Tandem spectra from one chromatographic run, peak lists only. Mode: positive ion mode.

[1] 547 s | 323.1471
m/z 155.0861 (I 0.10); m/z 179.0848 (I 0.12); m/z 230.0940 (I 0.10); m/z 239.0685 (I 0.41); m/z 265.2673 (I 0.10); m/z 271.0982 (I 0.13); m/z 281.0824 (I 0.59); m/z 282.0818 (I 0.17); m/z 297.1178 (I 0.13); m/z 323.1481 (I 1.00)

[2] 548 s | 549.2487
m/z 89.0589 (I 0.38); m/z 221.1218 (I 0.27); m/z 339.2151 (I 0.29); m/z 344.1359 (I 0.30); m/z 419.2322 (I 0.37); m/z 421.2404 (I 0.30); m/z 546.3669 (I 0.38); m/z 546.4105 (I 0.30); m/z 547.3741 (I 0.54); m/z 549.2458 (I 1.00)

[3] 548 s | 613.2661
m/z 484.2440 (I 0.04); m/z 497.2115 (I 0.05); m/z 537.2471 (I 0.04); m/z 569.2682 (I 0.04); m/z 570.2447 (I 0.09); m/z 570.2875 (I 0.04); m/z 571.2562 (I 0.26); m/z 572.2604 (I 0.09); m/z 610.2748 (I 0.15); m/z 613.2662 (I 1.00)

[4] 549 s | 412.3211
m/z 121.0639 (I 1.00); m/z 122.0690 (I 0.09); m/z 152.1081 (I 0.64); m/z 161.1335 (I 0.08); m/z 259.1019 (I 0.10); m/z 261.2211 (I 0.08); m/z 262.1819 (I 0.09); m/z 319.2749 (I 0.07); m/z 362.1381 (I 0.08); m/z 412.3244 (I 0.97)

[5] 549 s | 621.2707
m/z 419.2206 (I 0.06); m/z 447.2176 (I 0.06); m/z 474.2006 (I 0.08); m/z 475.2083 (I 0.08); m/z 519.2358 (I 0.10); m/z 547.2343 (I 0.09); m/z 577.2801 (I 0.09); m/z 593.2847 (I 0.06); m/z 594.2853 (I 0.06); m/z 621.2703 (I 1.00)

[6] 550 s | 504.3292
m/z 118.9209 (I 0.09); m/z 155.1001 (I 0.12); m/z 200.9828 (I 0.15); m/z 262.8674 (I 0.09); m/z 501.3383 (I 0.39); m/z 501.3829 (I 0.20); m/z 501.8203 (I 0.11); m/z 502.2902 (I 0.12); m/z 502.3600 (I 0.15); m/z 504.3292 (I 1.00)

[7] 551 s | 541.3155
m/z 192.1460 (I 0.09); m/z 210.0834 (I 0.09); m/z 281.0784 (I 1.00); m/z 282.0810 (I 0.15); m/z 300.0927 (I 0.12); m/z 309.1291 (I 0.11); m/z 373.1259 (I 0.14); m/z 539.3712 (I 0.09); m/z 539.4049 (I 0.20); m/z 541.3209 (I 0.33)

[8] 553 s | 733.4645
m/z 334.1176 (I 0.30); m/z 335.1262 (I 0.47); m/z 336.1274 (I 0.07); m/z 353.2657 (I 0.17); m/z 355.1916 (I 0.07); m/z 403.1873 (I 1.00); m/z 404.1918 (I 0.35); m/z 405.1963 (I 0.07); m/z 731.3286 (I 0.06); m/z 731.4387 (I 0.35)

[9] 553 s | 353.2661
m/z 115.0495 (I 0.03); m/z 259.1017 (I 0.04); m/z 277.7583 (I 0.04); m/z 308.3434 (I 0.04); m/z 315.0966 (I 0.03); m/z 331.3662 (I 0.04); m/z 334.2120 (I 0.04); m/z 350.2512 (I 0.03); m/z 351.7642 (I 0.04); m/z 353.2675 (I 1.00)

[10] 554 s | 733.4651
m/z 334.1170 (I 0.20); m/z 335.1253 (I 0.35); m/z 336.1272 (I 0.09); m/z 353.2671 (I 0.12); m/z 403.1887 (I 1.00); m/z 404.1917 (I 0.36); m/z 405.1956 (I 0.05); m/z 519.2922 (I 0.03); m/z 731.3293 (I 0.03); m/z 731.4340 (I 0.48)

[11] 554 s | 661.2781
m/z 239.2411 (I 0.04); m/z 313.2069 (I 0.04); m/z 334.1186 (I 0.31); m/z 335.1266 (I 0.46); m/z 336.1312 (I 0.10); m/z 403.1875 (I 1.00); m/z 404.1923 (I 0.34); m/z 405.1957 (I 0.05); m/z 603.3438 (I 0.03); m/z 659.4476 (I 0.05)

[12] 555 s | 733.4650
m/z 334.1180 (I 0.10); m/z 335.1227 (I 0.14); m/z 349.1348 (I 0.04); m/z 353.2648 (I 0.05); m/z 403.1877 (I 0.33); m/z 404.1923 (I 0.11); m/z 453.2089 (I 0.08); m/z 519.2982 (I 0.17); m/z 731.3354 (I 0.07); m/z 731.4384 (I 1.00)

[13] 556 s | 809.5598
m/z 132.1082 (I 0.01); m/z 291.1991 (I 0.06); m/z 335.2584 (I 0.05); m/z 336.2605 (I 0.02); m/z 610.2630 (I 0.01); m/z 625.4474 (I 0.08); m/z 626.4466 (I 0.03); m/z 627.4688 (I 0.02); m/z 805.6051 (I 0.02); m/z 809.5593 (I 1.00)

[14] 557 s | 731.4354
m/z 161.0683 (I 0.14); m/z 351.2405 (I 0.17); m/z 404.1905 (I 0.24); m/z 453.2105 (I 0.16); m/z 475.1111 (I 0.14); m/z 479.1862 (I 0.14); m/z 525.2877 (I 0.14); m/z 683.3104 (I 0.16); m/z 729.3256 (I 0.26); m/z 731.4404 (I 1.00)

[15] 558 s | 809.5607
m/z 273.1909 (I 0.12); m/z 291.1967 (I 0.18); m/z 335.2622 (I 0.15); m/z 479.3537 (I 0.11); m/z 609.4556 (I 0.16); m/z 625.4534 (I 0.14); m/z 626.4435 (I 0.12); m/z 805.5055 (I 0.13); m/z 805.6008 (I 0.09); m/z 809.5554 (I 1.00)

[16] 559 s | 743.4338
m/z 127.0376 (I 0.03); m/z 133.0844 (I 0.04); m/z 185.0430 (I 0.04); m/z 243.0883 (I 0.04); m/z 465.1764 (I 0.03); m/z 465.2091 (I 0.07); m/z 519.2883 (I 0.12); m/z 520.2936 (I 0.03); m/z 677.4728 (I 0.03); m/z 743.4361 (I 1.00)

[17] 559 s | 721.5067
m/z 145.1016 (I 0.02); m/z 207.1385 (I 0.03); m/z 281.1718 (I 0.06); m/z 282.1743 (I 0.02); m/z 335.2604 (I 0.07); m/z 336.2621 (I 0.02); m/z 541.3893 (I 0.13); m/z 542.3917 (I 0.04); m/z 543.3940 (I 0.01); m/z 721.5069 (I 1.00)

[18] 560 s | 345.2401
m/z 115.0531 (I 0.10); m/z 145.0012 (I 0.12); m/z 161.0541 (I 0.09); m/z 164.9642 (I 0.09); m/z 213.0530 (I 0.09); m/z 230.0795 (I 0.10); m/z 259.0966 (I 0.09); m/z 326.1878 (I 0.12); m/z 343.1059 (I 0.09); m/z 345.2360 (I 1.00)

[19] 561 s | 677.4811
m/z 349.1444 (I 0.01); m/z 487.2590 (I 0.01); m/z 675.2939 (I 0.01); m/z 677.4821 (I 1.00)

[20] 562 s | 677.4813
m/z 201.0769 (I 0.01); m/z 219.1014 (I 0.01); m/z 295.1249 (I 0.01); m/z 349.1445 (I 0.03); m/z 350.1451 (I 0.02); m/z 365.1339 (I 0.01); m/z 419.1661 (I 0.01); m/z 488.2666 (I 0.01); m/z 629.2310 (I 0.01); m/z 677.4821 (I 1.00)

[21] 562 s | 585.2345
m/z 425.2009 (I 0.08); m/z 435.2204 (I 0.07); m/z 453.2302 (I 0.15); m/z 454.2289 (I 0.08); m/z 481.2267 (I 0.13); m/z 498.2285 (I 0.15); m/z 525.2099 (I 0.09); m/z 526.2182 (I 0.06); m/z 583.4142 (I 0.05); m/z 585.2343 (I 1.00)

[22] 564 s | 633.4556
m/z 89.0577 (I 0.04); m/z 201.1260 (I 0.04); m/z 243.0585 (I 0.03); m/z 281.0505 (I 0.03); m/z 531.1623 (I 0.03); m/z 531.3616 (I 0.03); m/z 581.3411 (I 0.04); m/z 630.2825 (I 0.04); m/z 631.3713 (I 0.03); m/z 633.4555 (I 1.00)

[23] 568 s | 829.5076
m/z 243.0826 (I 0.03); m/z 319.1950 (I 0.06); m/z 333.2045 (I 0.02); m/z 501.3618 (I 0.04); m/z 519.2923 (I 0.18); m/z 520.2906 (I 0.05); m/z 547.2736 (I 0.04); m/z 548.2731 (I 0.04); m/z 551.2769 (I 0.07); m/z 829.5068 (I 1.00)

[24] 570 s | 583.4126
m/z 145.0965 (I 0.16); m/z 165.0900 (I 0.19); m/z 181.1187 (I 0.19); m/z 183.1168 (I 0.18); m/z 184.1248 (I 0.20); m/z 203.1436 (I 0.20); m/z 221.1539 (I 0.25); m/z 247.1672 (I 0.17); m/z 565.3984 (I 0.20); m/z 583.4171 (I 1.00)

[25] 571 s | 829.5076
m/z 121.0991 (I 0.02); m/z 201.1498 (I 0.02); m/z 243.0870 (I 0.02); m/z 333.2039 (I 0.07); m/z 519.2916 (I 0.15); m/z 551.2852 (I 0.13); m/z 552.2735 (I 0.03); m/z 591.3074 (I 0.02); m/z 743.4287 (I 0.02); m/z 829.5070 (I 1.00)

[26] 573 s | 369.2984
m/z 109.1007 (I 0.10); m/z 181.0849 (I 0.24); m/z 199.7692 (I 0.14); m/z 280.0294 (I 0.12); m/z 297.2497 (I 0.15); m/z 327.1382 (I 0.11); m/z 344.1262 (I 0.12); m/z 358.2224 (I 0.11); m/z 367.1685 (I 0.15); m/z 369.3007 (I 1.00)

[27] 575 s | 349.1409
m/z 81.0708 (I 0.09); m/z 139.0042 (I 0.13); m/z 193.0850 (I 0.06); m/z 205.0311 (I 0.08); m/z 228.0670 (I 0.06); m/z 269.1845 (I 0.06); m/z 294.0485 (I 0.08); m/z 307.1211 (I 0.07); m/z 329.6792 (I 0.09); m/z 349.1440 (I 1.00)

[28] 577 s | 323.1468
m/z 110.0319 (I 0.07); m/z 155.0863 (I 0.09); m/z 172.0580 (I 0.06); m/z 241.0504 (I 0.12); m/z 251.0312 (I 0.06); m/z 253.0826 (I 0.15); m/z 255.0647 (I 0.07); m/z 281.0778 (I 0.24); m/z 282.0846 (I 0.12); m/z 323.1485 (I 1.00)

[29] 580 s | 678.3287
m/z 349.1454 (I 0.20); m/z 350.1440 (I 0.16); m/z 503.2697 (I 0.16); m/z 531.2589 (I 0.31); m/z 532.2636 (I 0.16); m/z 546.2770 (I 0.19); m/z 604.2988 (I 0.16); m/z 619.3129 (I 0.55); m/z 620.3218 (I 0.59); m/z 678.3316 (I 1.00)

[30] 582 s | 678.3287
m/z 349.1378 (I 0.32); m/z 403.1843 (I 0.27); m/z 531.2618 (I 0.19); m/z 546.2886 (I 0.26); m/z 547.2871 (I 0.18); m/z 590.2772 (I 0.14); m/z 605.3004 (I 0.15); m/z 619.3193 (I 0.88); m/z 620.3285 (I 0.24); m/z 678.3287 (I 1.00)

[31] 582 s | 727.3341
m/z 405.2036 (I 0.26); m/z 515.1706 (I 0.29); m/z 516.1766 (I 0.34); m/z 517.2178 (I 0.35); m/z 544.2173 (I 0.36); m/z 607.2700 (I 0.46); m/z 617.2302 (I 0.33); m/z 663.2842 (I 1.00); m/z 664.2845 (I 0.62); m/z 727.3384 (I 0.91)

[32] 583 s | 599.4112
m/z 95.0830 (I 0.30); m/z 107.0843 (I 0.25); m/z 133.1042 (I 0.33); m/z 145.0980 (I 0.55); m/z 165.0863 (I 0.45); m/z 203.1460 (I 0.29); m/z 221.1497 (I 1.00); m/z 247.1444 (I 0.33); m/z 583.4146 (I 0.50); m/z 599.4054 (I 0.96)

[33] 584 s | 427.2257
m/z 119.0845 (I 0.07); m/z 123.0431 (I 0.08); m/z 165.0923 (I 0.21); m/z 206.0006 (I 0.07); m/z 240.1335 (I 0.08); m/z 255.1255 (I 0.07); m/z 425.2121 (I 0.08); m/z 425.3438 (I 0.11); m/z 425.3802 (I 0.14); m/z 427.2235 (I 1.00)

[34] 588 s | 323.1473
m/z 133.0277 (I 0.14); m/z 170.0652 (I 0.14); m/z 192.9470 (I 0.17); m/z 241.0489 (I 0.18); m/z 271.1056 (I 0.22); m/z 281.0798 (I 0.48); m/z 282.0769 (I 0.25); m/z 285.1038 (I 0.20); m/z 318.1089 (I 0.18); m/z 323.1481 (I 1.00)

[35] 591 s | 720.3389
m/z 475.1966 (I 0.16); m/z 545.2328 (I 0.14); m/z 560.2604 (I 0.20); m/z 561.2750 (I 0.10); m/z 618.2878 (I 0.11); m/z 633.3252 (I 0.10); m/z 661.3229 (I 0.70); m/z 662.3265 (I 0.52); m/z 663.3381 (I 0.12); m/z 720.3398 (I 1.00)

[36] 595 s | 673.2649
m/z 337.0277 (I 0.02); m/z 551.2083 (I 0.03); m/z 581.2512 (I 0.03); m/z 613.2474 (I 0.11); m/z 614.2480 (I 0.07); m/z 629.2726 (I 0.03); m/z 637.3036 (I 0.03); m/z 641.2422 (I 0.08); m/z 655.2512 (I 0.04); m/z 673.2649 (I 1.00)

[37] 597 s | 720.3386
m/z 517.2425 (I 0.07); m/z 545.2476 (I 0.12); m/z 560.2655 (I 0.22); m/z 632.3005 (I 0.07); m/z 633.3268 (I 0.08); m/z 646.3060 (I 0.11); m/z 661.3272 (I 0.88); m/z 662.3302 (I 0.32); m/z 663.3372 (I 0.11); m/z 720.3408 (I 1.00)

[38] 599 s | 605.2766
m/z 459.2195 (I 0.05); m/z 473.2338 (I 0.04); m/z 474.2402 (I 0.07); m/z 487.2475 (I 0.13); m/z 488.2519 (I 0.04); m/z 531.2398 (I 0.08); m/z 532.2422 (I 0.06); m/z 533.2543 (I 0.20); m/z 534.2576 (I 0.08); m/z 605.2756 (I 1.00)

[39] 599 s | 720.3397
m/z 517.2415 (I 0.10); m/z 545.2413 (I 0.20); m/z 560.2640 (I 0.26); m/z 632.3214 (I 0.13); m/z 633.3297 (I 0.13); m/z 646.3010 (I 0.23); m/z 661.3254 (I 1.00); m/z 662.3270 (I 0.38); m/z 663.3299 (I 0.09); m/z 720.3405 (I 0.87)

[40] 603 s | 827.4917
m/z 123.0443 (I 0.06); m/z 314.2866 (I 0.05); m/z 371.2032 (I 0.05); m/z 437.1789 (I 0.05); m/z 519.2874 (I 0.13); m/z 535.2836 (I 0.05); m/z 549.2682 (I 0.08); m/z 551.2783 (I 0.06); m/z 647.2017 (I 0.04); m/z 827.4903 (I 1.00)

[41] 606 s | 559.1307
m/z 91.0564 (I 0.05); m/z 225.0415 (I 0.07); m/z 227.0460 (I 0.05); m/z 281.0518 (I 0.04); m/z 373.1034 (I 0.09); m/z 374.1013 (I 0.04); m/z 557.2497 (I 0.04); m/z 557.3704 (I 0.09); m/z 557.3870 (I 0.10); m/z 559.1301 (I 1.00)

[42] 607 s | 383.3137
m/z 81.0698 (I 0.03); m/z 177.0175 (I 0.04); m/z 203.0363 (I 0.03); m/z 313.1429 (I 0.17); m/z 314.1377 (I 0.05); m/z 341.1785 (I 0.05); m/z 364.2877 (I 0.04); m/z 381.1965 (I 0.04); m/z 381.3000 (I 0.24); m/z 383.3132 (I 1.00)

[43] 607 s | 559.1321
m/z 227.0368 (I 0.08); m/z 251.0609 (I 0.09); m/z 287.0133 (I 0.08); m/z 351.1946 (I 0.08); m/z 374.0985 (I 0.08); m/z 389.3153 (I 0.08); m/z 419.3102 (I 0.09); m/z 557.3839 (I 0.34); m/z 557.4338 (I 0.13); m/z 559.1290 (I 1.00)

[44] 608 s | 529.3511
m/z 111.1172 (I 0.06); m/z 165.0531 (I 0.10); m/z 196.1105 (I 0.06); m/z 208.1046 (I 0.06); m/z 335.1565 (I 0.07); m/z 335.2531 (I 0.08); m/z 405.2887 (I 0.07); m/z 526.4200 (I 0.07); m/z 527.4332 (I 0.07); m/z 529.3531 (I 1.00)

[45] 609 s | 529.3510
m/z 85.0980 (I 0.07); m/z 109.1027 (I 0.05); m/z 145.0437 (I 0.05); m/z 149.1311 (I 0.07); m/z 306.1246 (I 0.07); m/z 335.2545 (I 0.09); m/z 355.7371 (I 0.05); m/z 447.2242 (I 0.06); m/z 490.3288 (I 0.05); m/z 529.3527 (I 1.00)

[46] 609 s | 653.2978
m/z 465.2231 (I 0.23); m/z 493.2503 (I 0.19); m/z 494.2629 (I 0.28); m/z 537.2698 (I 0.17); m/z 547.2278 (I 0.18); m/z 551.2540 (I 0.19); m/z 561.2367 (I 0.17); m/z 566.2855 (I 0.95); m/z 567.2860 (I 0.27); m/z 653.2991 (I 1.00)

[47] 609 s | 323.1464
m/z 158.0336 (I 0.11); m/z 183.0822 (I 0.11); m/z 205.1966 (I 0.10); m/z 239.0713 (I 0.24); m/z 241.0536 (I 0.12); m/z 247.2415 (I 0.12); m/z 255.0638 (I 0.19); m/z 281.0799 (I 0.37); m/z 299.0899 (I 0.12); m/z 323.1451 (I 1.00)

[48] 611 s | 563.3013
m/z 283.0608 (I 0.17); m/z 306.2751 (I 0.17); m/z 313.0749 (I 0.19); m/z 417.2103 (I 0.15); m/z 420.2259 (I 0.20); m/z 445.2073 (I 0.20); m/z 461.2314 (I 0.18); m/z 561.3554 (I 0.15); m/z 561.4186 (I 0.43); m/z 563.2972 (I 1.00)

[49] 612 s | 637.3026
m/z 447.2155 (I 0.11); m/z 459.2271 (I 0.12); m/z 503.2510 (I 0.16); m/z 521.2559 (I 0.14); m/z 531.2455 (I 0.14); m/z 549.2461 (I 0.11); m/z 559.2679 (I 0.32); m/z 575.2670 (I 0.17); m/z 635.2867 (I 0.63); m/z 637.3064 (I 1.00)

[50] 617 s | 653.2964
m/z 420.2318 (I 0.10); m/z 479.2454 (I 0.07); m/z 503.2424 (I 0.14); m/z 504.2480 (I 0.07); m/z 521.2497 (I 0.15); m/z 565.2455 (I 0.70); m/z 566.2466 (I 0.25); m/z 567.2603 (I 0.07); m/z 651.3287 (I 0.11); m/z 653.2953 (I 1.00)

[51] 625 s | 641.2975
m/z 385.2324 (I 0.16); m/z 497.2216 (I 0.20); m/z 595.3431 (I 0.17); m/z 597.3361 (I 0.17); m/z 599.2783 (I 0.57); m/z 600.2988 (I 0.16); m/z 638.3099 (I 0.20); m/z 639.3149 (I 0.37); m/z 639.3694 (I 0.16); m/z 641.2992 (I 1.00)

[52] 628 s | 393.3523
m/z 145.0977 (I 0.24); m/z 157.1052 (I 0.43); m/z 183.1221 (I 0.19); m/z 237.1409 (I 0.21); m/z 295.2344 (I 0.23); m/z 304.0291 (I 0.19); m/z 328.1458 (I 0.20); m/z 361.0992 (I 0.21); m/z 391.2488 (I 0.19); m/z 393.3524 (I 1.00)

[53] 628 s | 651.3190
m/z 476.2227 (I 0.14); m/z 515.2416 (I 0.18); m/z 521.2503 (I 0.16); m/z 531.2399 (I 0.27); m/z 532.2375 (I 0.20); m/z 549.2481 (I 0.28); m/z 559.2328 (I 0.15); m/z 605.2811 (I 0.16); m/z 649.2950 (I 0.43); m/z 651.3239 (I 1.00)

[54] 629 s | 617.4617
m/z 109.0611 (I 0.11); m/z 109.1000 (I 0.13); m/z 123.1189 (I 0.09); m/z 135.1155 (I 0.08); m/z 337.2738 (I 0.10); m/z 492.3770 (I 0.08); m/z 614.2545 (I 0.11); m/z 615.2297 (I 0.10); m/z 615.3978 (I 0.09); m/z 617.4615 (I 1.00)

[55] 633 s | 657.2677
m/z 215.1452 (I 0.09); m/z 259.1097 (I 0.05); m/z 337.1534 (I 0.06); m/z 492.2185 (I 0.06); m/z 506.3293 (I 0.05); m/z 576.2574 (I 0.08); m/z 636.2908 (I 0.05); m/z 637.2938 (I 0.05); m/z 654.3046 (I 0.13); m/z 657.2680 (I 1.00)

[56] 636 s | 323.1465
m/z 185.0614 (I 0.20); m/z 201.1716 (I 0.12); m/z 213.0552 (I 0.17); m/z 239.0698 (I 0.17); m/z 281.0804 (I 0.32); m/z 282.0805 (I 0.27); m/z 285.1082 (I 0.23); m/z 300.1932 (I 0.12); m/z 321.1945 (I 0.16); m/z 323.1464 (I 1.00)

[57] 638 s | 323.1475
m/z 183.0746 (I 0.21); m/z 211.0750 (I 0.23); m/z 213.0509 (I 0.23); m/z 229.0540 (I 0.23); m/z 241.0522 (I 0.31); m/z 271.0946 (I 0.22); m/z 281.0764 (I 0.50); m/z 283.0909 (I 0.21); m/z 297.1136 (I 0.26); m/z 323.1445 (I 1.00)

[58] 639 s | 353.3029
m/z 75.0222 (I 0.07); m/z 85.0276 (I 0.08); m/z 97.1016 (I 0.07); m/z 117.0714 (I 0.08); m/z 206.9861 (I 0.11); m/z 253.9498 (I 0.07); m/z 313.2961 (I 0.15); m/z 331.3082 (I 0.20); m/z 351.1739 (I 0.08); m/z 353.3039 (I 1.00)

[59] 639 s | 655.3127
m/z 397.2352 (I 0.24); m/z 411.2157 (I 0.13); m/z 438.2354 (I 0.12); m/z 611.3202 (I 0.13); m/z 613.3035 (I 0.88); m/z 614.2958 (I 0.22); m/z 651.3011 (I 0.15); m/z 652.3099 (I 0.26); m/z 653.3062 (I 0.21); m/z 655.3134 (I 1.00)

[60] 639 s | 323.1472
m/z 123.1111 (I 0.13); m/z 199.0778 (I 0.18); m/z 241.0502 (I 0.22); m/z 271.0896 (I 0.19); m/z 278.6913 (I 0.13); m/z 281.0774 (I 0.44); m/z 285.1079 (I 0.13); m/z 290.1962 (I 0.17); m/z 297.1124 (I 0.26); m/z 323.1489 (I 1.00)

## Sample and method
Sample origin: Citrus sinensis
Mass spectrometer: maXis 4G
Study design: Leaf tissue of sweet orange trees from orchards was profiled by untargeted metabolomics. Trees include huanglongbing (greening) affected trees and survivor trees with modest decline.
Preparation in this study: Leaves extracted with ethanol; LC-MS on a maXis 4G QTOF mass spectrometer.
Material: leaf
Method: maXis 4G LC-MS
Extract: ethanol
Project: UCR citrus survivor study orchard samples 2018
